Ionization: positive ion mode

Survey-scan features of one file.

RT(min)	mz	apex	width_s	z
2.27	306.044	3.3e1	4	-
2.27	296.131	2.5e1	3	-
2.27	111.022	2.0e1	4	-
2.27	203.141	7.5e1	3	-
2.27	351.113	3.7e1	4	-
2.27	358.206	2.9e1	4	-
2.27	151.099	2.2e1	4	-
2.28	121.029	2.1e1	2	-
2.30	166.080	2.0e1	5	-
2.31	538.123	6.7e1	3	-
2.31	356.015	2.0e1	5	-
2.32	189.126	4.2e1	5	-
2.33	283.131	6.3e1	3	-
2.34	286.144	4.1e1	5	-
2.35	158.963	6.2e1	28	-
2.36	113.965	5.5e1	74	-
2.36	275.105	2.3e1	7	-
2.37	128.954	3.3e1	15	-
2.37	297.108	2.3e1	4	-
2.37	325.086	1.9e1	6	-
2.38	179.048	4.7e1	6	-
2.38	130.968	4.3e1	50	-
2.38	141.959	4.1e1	13	-
2.38	215.139	3.6e1	10	-
2.40	535.138	3.1e1	4	-
2.43	328.197	5.1e1	4	-
2.44	187.060	3.9e1	4	-
2.44	143.068	2.5e1	3	-
2.44	169.051	6.5e1	4	-
2.45	186.957	2.2e1	15	-
2.46	247.130	8.0e1	4	-
2.50	116.070	2.6e1	4	-
2.51	219.968	3.6e1	4	-
2.52	171.031	2.7e1	4	-
2.52	189.958	2.6e1	4	-
2.55	131.051	7.1e1	4	-
2.55	745.380	3.9e1	5	-
2.55	338.099	6.9e1	3	-
2.55	149.063	5.2e1	3	-
2.55	103.054	4.8e1	3	-
2.55	107.051	2.5e1	2	-
2.55	534.220	2.2e1	3	-
2.57	746.379	1.9e1	5	-
2.58	398.141	3.4e1	3	-
2.60	379.158	8.3e1	3	-
2.60	338.104	6.1e1	6	-
2.60	311.125	5.2e1	3	-
2.60	128.951	3.6e1	9	-
2.61	368.099	8.2e1	3	-
2.61	745.373	2.9e1	4	-
2.61	362.184	2.3e1	4	-
2.62	206.044	2.9e1	3	-
2.65	308.094	6.9e1	5	-
2.66	370.000	6.9e1	4	-
2.66	137.023	4.8e1	2	-
2.66	249.127	3.9e1	3	-
2.66	318.188	2.6e1	3	-
2.66	261.043	6.2e1	3	-
2.66	382.174	4.1e1	4	-
2.66	355.105	3.1e1	4	-
2.66	227.103	2.6e1	3	-
2.66	171.067	2.2e1	3	-
2.67	123.046	2.8e1	4	-
2.68	165.054	3.8e1	4	-
2.68	433.193	2.0e1	2	-
2.71	422.161	7.0e1	3	-
2.71	202.108	6.0e1	3	-
2.72	173.133	2.5e1	3	-
2.73	132.100	1.9e1	4	-
2.74	281.152	3.6e1	4	-
2.74	186.959	2.0e1	5	-
2.74	331.194	2.0e1	4	-
2.75	177.056	2.3e1	3	-
2.75	319.136	2.1e1	5	-
2.77	246.147	4.6e1	2	-
2.78	159.031	5.7e1	3	-
2.78	330.998	3.8e1	4	-
2.78	242.152	2.8e1	2	-
2.78	158.083	1.9e1	9	-
2.79	260.160	5.6e1	3	-
2.85	159.031	4.9e1	3	-
2.85	231.972	2.2e1	4	-
2.85	204.143	1.9e1	2	-
2.87	132.102	2.9e1	4	-
2.90	231.173	4.6e1	4	-
2.92	476.188	6.0e1	4	-
2.92	247.133	2.6e1	2	-
2.93	342.211	8.3e1	3	-
2.94	243.131	5.5e1	4	-
2.94	135.100	3.9e1	4	-
2.97	359.231	2.0e1	3	-
2.98	235.062	2.8e1	4	-
2.99	229.156	3.4e1	6	-
3.03	229.158	3.1e1	3	-
3.03	261.129	2.7e1	4	-
3.04	130.968	4.4e1	10	-
3.04	128.954	3.9e1	26	-
3.04	186.958	2.9e1	12	-
3.04	141.961	3.2e1	17	-
3.05	302.207	2.3e1	3	-
3.06	206.045	4.2e1	3	-
3.09	253.121	5.1e1	2	-
3.09	111.022	2.0e1	4	-
3.10	229.155	8.4e1	8	-
3.11	332.213	2.1e1	2	-
3.12	265.155	3.7e1	3	-
3.12	141.960	3.2e1	16	-
3.14	130.968	4.1e1	20	-
3.15	886.216	3.2e1	3	-
3.16	128.952	4.1e1	12	-
3.17	441.102	4.2e1	3	-
3.18	303.145	2.4e1	4	-
3.20	146.059	5.1e1	4	-
3.20	190.081	2.5e1	2	-
3.20	192.066	2.1e1	4	-
3.22	406.133	8.6e1	3	-
3.22	420.147	3.5e1	2	-
3.22	113.061	3.1e1	2	-
3.22	443.030	3.0e1	3	-
3.22	165.053	2.9e1	3	-
3.23	207.065	6.5e1	3	-
3.23	427.066	2.8e1	3	-
3.24	243.171	1.9e1	3	-
3.26	743.206	2.4e1	6	-
3.28	728.208	3.7e1	4	1
3.29	494.166	3.5e1	4	-
3.31	374.233	3.5e1	3	-
3.32	170.057	3.6e1	3	-
3.33	128.952	3.7e1	15	-
3.33	305.154	2.1e1	4	-
3.35	757.218	8.1e1	3	-
3.35	130.966	4.2e1	8	-
3.36	730.167	4.3e1	3	-
3.36	222.118	2.9e1	5	-
3.36	259.106	2.3e1	4	-
3.37	190.052	2.9e1	4	-
3.37	916.225	2.1e1	2	-
3.38	186.959	2.4e1	15	-
3.39	141.957	2.6e1	3	-
3.39	600.167	2.4e1	3	-
3.39	114.089	2.3e1	2	-
3.40	389.237	2.4e1	3	-
3.41	551.923	4.8e1	2	3
3.42	113.965	4.9e1	28	-
3.42	561.200	2.9e1	3	-
3.43	259.114	3.3e1	5	-
3.44	449.161	5.4e1	4	-
3.44	141.962	4.2e1	5	-
3.45	147.044	4.4e1	5	-
3.47	787.236	8.4e1	3	1
3.48	316.221	2.0e1	4	-
3.48	130.968	3.8e1	9	-
3.49	162.022	2.3e1	3	-
3.51	374.229	2.7e1	4	-
3.55	117.091	7.2e1	3	1
3.55	703.207	6.7e1	3	-
3.55	127.075	6.3e1	3	-
3.55	457.113	4.4e1	6	-
3.55	370.207	4.1e1	3	-
3.55	594.804	3.3e1	2	-
3.56	342.176	2.9e1	3	-
3.58	377.180	4.6e1	6	-
3.58	147.046	2.3e1	3	-
3.59	437.181	3.4e1	5	-
3.59	293.118	3.3e1	3	-
3.60	634.063	4.3e1	3	-
3.60	619.103	2.7e1	3	-
3.61	1215.223	6.4e1	3	-
3.61	608.103	5.5e1	3	-
3.62	585.145	2.8e1	5	-
3.64	130.161	2.3e1	2	-
3.66	449.111	6.0e1	3	-
3.67	727.207	8.4e1	4	1
3.67	450.106	2.2e1	4	-
3.68	130.967	4.1e1	10	-
3.71	255.125	4.2e1	4	-
3.71	128.954	3.8e1	15	-
3.72	743.199	7.8e1	3	-
3.72	437.200	6.7e1	3	-
3.72	744.215	2.9e1	5	-
3.74	727.218	3.5e1	4	-
3.75	128.952	4.0e1	9	-
3.75	141.961	3.6e1	23	-
3.75	186.957	2.2e1	7	-
3.78	265.155	8.3e1	3	-
3.78	452.167	4.4e1	5	-
3.78	744.203	2.3e1	4	-
3.80	681.072	5.8e1	5	1
3.80	614.142	5.6e1	9	-
3.80	1795.365	5.6e1	4	1
3.80	675.085	3.4e1	3	1
3.80	565.155	2.8e1	4	-
3.80	1218.215	2.1e1	2	-
3.80	586.976	2.0e1	5	-
3.81	608.102	8.3e1	6	2
3.81	597.153	8.0e1	7	1
3.81	423.180	6.9e1	4	-
3.81	581.716	6.4e1	3	-
3.81	607.593	4.5e1	6	-
3.81	1763.410	3.8e1	2	-
